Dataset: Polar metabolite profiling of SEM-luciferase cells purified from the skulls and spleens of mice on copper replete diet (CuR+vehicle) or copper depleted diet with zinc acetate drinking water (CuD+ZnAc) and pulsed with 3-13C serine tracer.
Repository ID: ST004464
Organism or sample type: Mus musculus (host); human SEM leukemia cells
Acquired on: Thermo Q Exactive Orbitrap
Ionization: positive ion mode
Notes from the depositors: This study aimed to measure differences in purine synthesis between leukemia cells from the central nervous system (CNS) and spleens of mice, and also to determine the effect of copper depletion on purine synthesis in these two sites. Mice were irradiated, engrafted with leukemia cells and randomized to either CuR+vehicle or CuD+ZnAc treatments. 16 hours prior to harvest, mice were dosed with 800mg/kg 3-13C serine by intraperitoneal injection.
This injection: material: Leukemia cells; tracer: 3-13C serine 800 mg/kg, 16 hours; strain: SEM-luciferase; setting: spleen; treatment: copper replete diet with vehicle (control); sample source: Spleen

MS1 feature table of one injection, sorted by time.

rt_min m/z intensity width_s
2.84 203.137 5.4e5 24
2.84 138.054 4.2e5 15
2.84 286.166 4.0e5 23
2.84 368.297 2.6e5 76
2.84 723.479 2.3e5 10
2.86 475.975 3.8e5 30
2.88 482.875 1.3e6 23
2.88 102.054 9.1e5 11
2.88 880.845 8.7e5 13
2.88 868.858 7.5e5 13
2.88 467.881 6.9e5 18
2.88 114.127 6.8e5 15
2.88 250.087 6.6e5 13
2.88 192.086 5.3e5 13
2.88 244.148 4.0e5 15
2.88 274.132 3.5e5 18
2.88 424.340 2.4e5 14
2.88 140.126 2.3e5 13
2.88 461.332 2.0e5 10
2.88 798.567 1.9e5 8
2.90 140.081 8.1e5 7
2.90 231.079 5.3e5 14
2.90 474.983 5.3e5 29
2.90 486.975 3.8e5 19
2.90 234.129 3.3e5 17
2.90 280.119 3.0e5 15
2.90 188.091 2.9e5 11
2.90 90.177 2.4e5 11
2.90 112.075 2.0e5 13
2.92 468.874 6.1e5 23
2.92 189.122 5.1e5 31
2.92 233.145 4.5e5 23
2.92 876.892 4.1e5 23
2.92 412.914 3.6e5 32
2.92 260.153 3.6e5 26
2.92 227.099 2.7e5 38
2.92 775.571 2.5e5 18
2.92 256.221 2.3e5 11
2.94 479.915 1.2e6 31
2.94 483.878 2.6e5 14
2.94 149.070 2.4e5 25
2.94 765.493 2.2e5 21
2.96 147.076 1.3e6 13
2.96 478.923 1.2e6 29
2.96 836.885 1.0e6 11
2.96 139.050 6.1e5 23
2.96 523.921 4.0e5 15
2.96 193.001 3.2e5 30
2.96 814.655 3.1e5 46
2.96 672.374 2.7e5 7
2.96 148.096 2.2e5 14
2.96 328.096 1.9e5 11
2.97 85.028 3.1e5 14
2.97 261.123 3.0e5 26
2.97 396.309 2.4e5 19
2.99 232.162 5.2e5 11
2.99 242.095 3.1e5 22
2.99 274.157 3.0e5 23
2.99 291.243 2.4e5 14
2.99 468.360 2.3e5 36
2.99 294.106 2.2e5 16
3.01 449.942 7.8e5 39
3.01 121.039 7.4e5 25
3.01 233.146 4.0e5 9
3.01 377.126 3.2e5 9
3.01 750.374 3.2e5 17
3.01 562.308 2.6e5 10
3.01 175.147 2.6e5 55
3.01 540.296 2.5e5 11
3.01 621.406 2.5e5 50
3.01 111.493 2.2e5 28
3.01 72.049 2.2e5 65
3.01 87.286 1.8e5 11
3.03 412.298 6.7e5 28
3.03 842.923 6.3e5 38
3.03 217.101 3.0e5 13
3.03 708.453 2.6e5 16
3.03 155.106 2.1e5 16
3.03 90.177 2.0e5 10
3.05 665.430 2.7e5 32
3.05 90.091 2.3e5 64
3.07 190.107 3.1e5 17
3.07 203.061 2.1e5 73
3.07 556.408 1.9e5 8
3.09 264.071 2.3e5 8
3.11 347.085 6.1e5 24
3.11 72.050 2.5e5 57
3.11 693.375 2.3e5 6
3.13 420.933 6.9e5 55
3.13 445.927 6.7e5 33
3.13 380.148 5.7e5 95
3.13 843.917 4.9e5 26
3.15 205.095 1.5e5 7
3.17 71.938 4.3e5 102
3.17 168.065 3.3e5 21
3.17 413.302 2.0e5 9
3.17 869.914 1.9e5 22
3.17 396.177 1.8e5 67
3.18 71.939 5.5e5 83
3.18 491.953 5.3e5 105
